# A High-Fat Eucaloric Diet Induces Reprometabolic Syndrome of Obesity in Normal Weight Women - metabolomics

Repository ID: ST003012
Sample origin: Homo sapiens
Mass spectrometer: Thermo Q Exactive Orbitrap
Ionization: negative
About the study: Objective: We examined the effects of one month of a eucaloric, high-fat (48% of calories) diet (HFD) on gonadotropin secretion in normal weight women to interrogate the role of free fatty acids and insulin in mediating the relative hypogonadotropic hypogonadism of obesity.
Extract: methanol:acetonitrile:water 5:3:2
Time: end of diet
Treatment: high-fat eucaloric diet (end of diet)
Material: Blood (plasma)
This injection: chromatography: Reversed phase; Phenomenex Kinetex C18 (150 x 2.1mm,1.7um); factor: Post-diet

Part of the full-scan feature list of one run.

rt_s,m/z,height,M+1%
111,341.110,3.9e4,-
112,343.140,2.9e5,-
112,71.012,2.2e5,-
112,383.006,2.2e5,-
112,436.989,2.2e5,-
112,101.059,2.1e5,-
112,357.156,1.7e5,-
112,380.051,1.5e5,-
112,355.029,1.1e5,-
112,416.981,1.0e5,-
112,279.049,9.0e4,-
112,127.039,8.9e4,-
112,282.084,6.9e4,-
112,122.974,6.3e4,-
112,281.034,6.3e4,-
112,129.004,4.2e4,-
112,281.088,3.6e5,-
112,381.048,2.9e5,30
112,115.039,2.9e5,-
112,375.053,2.9e5,-
112,357.014,2.4e5,-
112,353.071,2.3e5,-
112,215.165,2.2e5,-
112,367.087,1.9e5,-
112,482.262,1.2e5,-
112,128.003,1.2e5,-
112,289.084,9.9e4,-
112,65.141,8.6e4,-
112,378.996,8.3e4,-
112,263.056,8.1e4,-
112,563.075,7.1e4,-
112,389.237,6.1e4,-
112,127.075,5.5e4,-
112,303.092,5.5e4,-
112,337.001,5.3e4,-
112,276.054,2.7e5,29
112,134.957,2.7e5,-
112,171.067,2.3e5,-
112,323.039,2.3e5,-
112,222.066,2.1e5,-
112,76.967,2.1e5,-
112,71.271,2.1e5,-
112,521.119,1.8e5,36
112,269.212,1.8e5,-
112,435.019,1.5e5,-
112,595.495,1.4e5,-
112,489.148,1.4e5,-
112,223.046,1.4e5,-
112,135.044,1.3e5,-
112,74.775,1.3e5,-
112,302.041,1.3e5,-
112,426.999,1.1e5,-
112,289.077,1.1e5,-
112,174.055,8.6e4,-
112,322.083,8.4e4,-
112,734.412,8.1e4,-
112,383.060,7.9e4,-
112,329.109,7.7e4,-
112,117.054,7.5e4,-
112,142.050,7.1e4,-
112,74.989,6.4e4,-
112,185.082,6.3e4,-
112,127.014,6.3e4,-
112,180.033,5.9e4,-
112,156.056,5.5e4,-
112,203.093,4.7e4,-
113,505.233,3.3e5,30
113,425.130,2.8e5,38
113,87.044,1.9e5,-
113,185.154,1.7e5,-
113,381.103,1.6e5,-
113,517.270,1.4e5,-
113,268.072,9.7e4,-
113,315.182,8.9e4,-
113,115.006,8.7e4,-
113,215.010,8.5e4,-
113,249.116,8.4e4,-
113,105.018,7.7e4,-
113,450.994,6.5e4,-
113,152.967,2.8e5,-
113,129.054,2.7e5,-
113,116.932,1.6e5,-
113,203.056,1.5e5,-
113,537.238,1.5e5,-
113,243.072,1.4e5,-
113,389.069,1.3e5,-
113,271.229,1.2e5,-
113,369.045,1.1e5,-
113,583.257,1.0e5,-
113,243.078,9.9e4,-
113,209.004,8.5e4,-
113,263.132,8.4e4,-
113,156.998,7.0e4,-
113,169.086,6.6e4,-
113,134.024,6.3e4,-
113,66.643,6.2e4,-
113,358.014,6.1e4,-
113,99.007,6.0e4,-
113,397.076,6.0e4,-
113,780.416,1.6e5,65
113,596.499,8.1e4,-
113,794.433,8.0e4,-
113,409.236,7.3e4,-
113,512.300,6.7e4,-
113,242.086,6.4e4,-
113,375.043,5.6e4,-
113,198.931,5.3e4,-
113,323.078,4.8e4,-
114,324.094,1.1e5,-
114,116.923,1.7e5,-
114,321.174,9.7e4,-
114,619.290,8.7e4,-
114,551.254,2.4e5,-
114,99.924,1.8e5,-
114,595.290,7.3e4,-
114,241.145,6.6e4,-
114,92.837,6.6e4,-
114,132.899,6.5e4,-
114,74.989,5.9e4,-
114,253.145,5.3e4,-
114,136.990,5.0e4,-
114,208.119,4.5e4,-
115,136.890,3.5e5,-
115,297.065,2.6e5,-
115,243.160,2.3e5,25
115,248.080,2.3e5,39
115,211.046,2.2e5,-
115,452.279,1.8e5,-
115,182.988,1.6e5,-
115,223.028,1.6e5,-
115,166.040,1.5e5,-
115,135.894,1.3e5,-
115,241.039,9.7e4,-
115,299.260,9.5e4,-
115,183.012,5.6e4,-
115,161.913,4.6e4,-
115,122.024,4.3e4,-
115,116.923,1.5e5,-
115,379.157,6.9e4,-
115,155.070,6.4e4,-
115,624.314,6.4e4,-
115,156.920,6.0e4,-
115,664.348,5.6e4,-
116,349.205,4.4e4,-
116,694.431,3.9e4,-
116,556.326,3.6e5,27
116,608.320,3.0e5,32
116,138.018,3.0e5,-
116,397.227,2.0e5,-
116,253.093,1.7e5,-
116,172.040,1.6e5,-
116,323.190,1.4e5,-
116,480.310,1.3e5,-
116,449.255,1.2e5,-
116,612.262,8.7e4,-
116,524.300,8.4e4,-
116,229.181,6.9e4,-
116,261.026,5.8e4,-
116,100.984,5.1e4,-
116,184.949,4.7e4,-
116,634.336,4.4e4,-
116,329.234,3.8e4,-
116,100.932,3.8e5,-
116,305.216,1.8e5,-
116,156.066,1.3e5,-
116,313.115,1.3e5,-
116,720.898,1.0e5,-
116,305.033,9.2e4,-
116,441.253,7.8e4,-
116,636.351,6.8e4,-
116,762.584,6.0e4,-
116,597.305,5.7e4,-
116,524.336,5.3e4,-
116,530.302,5.2e4,-
116,166.993,4.5e4,-
116,149.060,4.4e4,-
117,162.099,2.0e5,-
117,151.039,9.3e4,-
117,305.180,8.3e4,-
117,136.039,6.2e4,-
117,165.018,5.2e4,-
117,157.068,5.0e4,-
117,367.216,7.0e4,-
117,112.050,6.4e4,-
117,760.514,1.5e5,50
117,407.208,1.5e5,-
117,622.335,1.3e5,-
117,588.331,9.7e4,-
117,748.569,7.0e4,-
117,329.197,5.2e4,-
117,303.200,5.0e4,-
118,337.206,2.1e5,-
118,165.091,2.0e5,-
118,307.195,1.5e5,-
118,201.149,1.3e5,-
118,602.347,8.8e4,-
118,183.102,7.3e4,-
118,251.113,5.9e4,-
118,205.107,5.7e4,-
118,297.120,3.8e5,-
